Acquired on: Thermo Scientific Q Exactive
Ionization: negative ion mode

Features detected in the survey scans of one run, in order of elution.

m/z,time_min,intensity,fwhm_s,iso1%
428.316,2.29,2.2e5,5,33
269.118,2.29,2.0e5,6,18
358.241,2.29,1.9e5,5,31
791.485,2.29,1.3e5,6,-
384.257,2.29,1.0e5,5,-
271.228,2.29,3.5e5,5,21
343.170,2.29,2.8e5,6,28
416.317,2.29,1.7e5,5,37
414.304,2.29,1.3e5,5,28
296.606,2.30,4.6e5,8,37
455.331,2.30,1.2e5,4,-
515.304,2.30,5.8e5,7,32
795.516,2.30,5.4e5,7,50
430.184,2.30,3.7e5,6,30
426.301,2.30,2.3e5,5,32
93.034,2.30,2.1e5,7,-
181.087,2.30,1.4e5,6,-
300.087,2.30,1.3e5,7,-
402.300,2.31,3.6e5,5,28
370.278,2.31,2.0e5,5,-
314.103,2.31,1.0e5,6,-
289.180,2.31,8.1e4,4,-
596.333,2.31,7.8e4,5,-
381.373,2.31,2.1e5,5,32
394.332,2.31,2.1e5,5,42
171.012,2.31,2.0e5,6,-
296.612,2.31,1.9e5,8,-
368.262,2.31,1.8e5,5,-
277.145,2.31,1.4e5,12,-
328.048,2.31,1.1e5,4,-
767.485,2.32,2.7e5,6,48
744.488,2.32,2.3e5,6,-
348.141,2.32,2.2e5,4,-
232.023,2.32,1.5e5,5,-
525.251,2.32,8.7e4,4,-
655.472,2.32,6.7e5,4,47
797.531,2.32,3.0e5,8,-
693.582,2.32,2.4e5,3,55
392.316,2.32,2.0e5,5,-
356.264,2.32,1.8e5,6,-
312.132,2.32,1.2e5,4,-
365.568,2.32,1.2e5,3,-
391.358,2.32,7.6e4,4,-
283.243,2.33,4.1e5,2,-
382.332,2.33,3.7e5,4,28
195.139,2.33,1.3e5,4,-
743.485,2.33,5.3e5,6,-
95.952,2.33,3.2e5,2,-
379.357,2.33,2.7e5,5,-
169.087,2.33,2.6e5,5,-
469.342,2.33,1.3e5,4,-
882.487,2.33,1.2e5,4,-
351.326,2.34,6.1e5,5,27
355.167,2.34,1.5e5,7,-
393.373,2.34,1.4e5,5,-
222.113,2.34,1.2e5,4,-
328.428,2.34,1.2e5,4,-
285.113,2.34,1.1e5,6,-
349.144,2.34,1.0e5,13,-
355.263,2.34,6.9e5,4,-
745.501,2.34,6.1e5,8,49
342.246,2.34,3.1e5,5,-
273.185,2.34,2.0e5,4,-
717.470,2.34,1.5e5,5,39
359.295,2.34,1.4e5,4,-
241.086,2.34,9.8e4,4,-
221.154,2.34,9.6e4,5,-
365.123,2.34,9.2e4,4,-
402.134,2.34,8.2e4,5,-
509.332,2.34,8.1e4,4,-
377.341,2.34,7.5e4,4,-
357.279,2.35,5.0e5,4,28
335.295,2.35,4.4e5,4,22
368.316,2.35,3.6e5,5,33
250.019,2.35,2.8e5,5,-
350.215,2.35,2.7e5,4,-
305.124,2.35,2.6e5,6,-
657.486,2.35,2.1e5,3,-
361.310,2.35,2.0e5,4,-
334.282,2.35,1.6e5,4,-
354.247,2.35,1.6e5,3,-
659.503,2.35,1.5e5,2,-
325.217,2.35,1.5e5,5,-
423.220,2.35,1.3e5,4,-
542.315,2.35,1.0e5,4,-
468.621,2.35,9.7e4,3,-
783.480,2.35,9.0e4,4,-
362.196,2.35,8.8e4,4,-
350.676,2.35,8.2e4,3,-
276.640,2.35,8.0e4,2,-
633.487,2.36,3.6e5,3,63
225.113,2.36,3.1e5,6,-
357.186,2.36,2.5e5,5,30
774.535,2.36,2.3e5,5,-
881.483,2.36,2.0e5,5,-
669.582,2.36,1.7e5,3,49
345.244,2.36,1.2e5,3,-
354.300,2.36,1.1e5,2,-
325.311,2.36,4.2e5,5,22
635.503,2.36,1.9e5,2,-
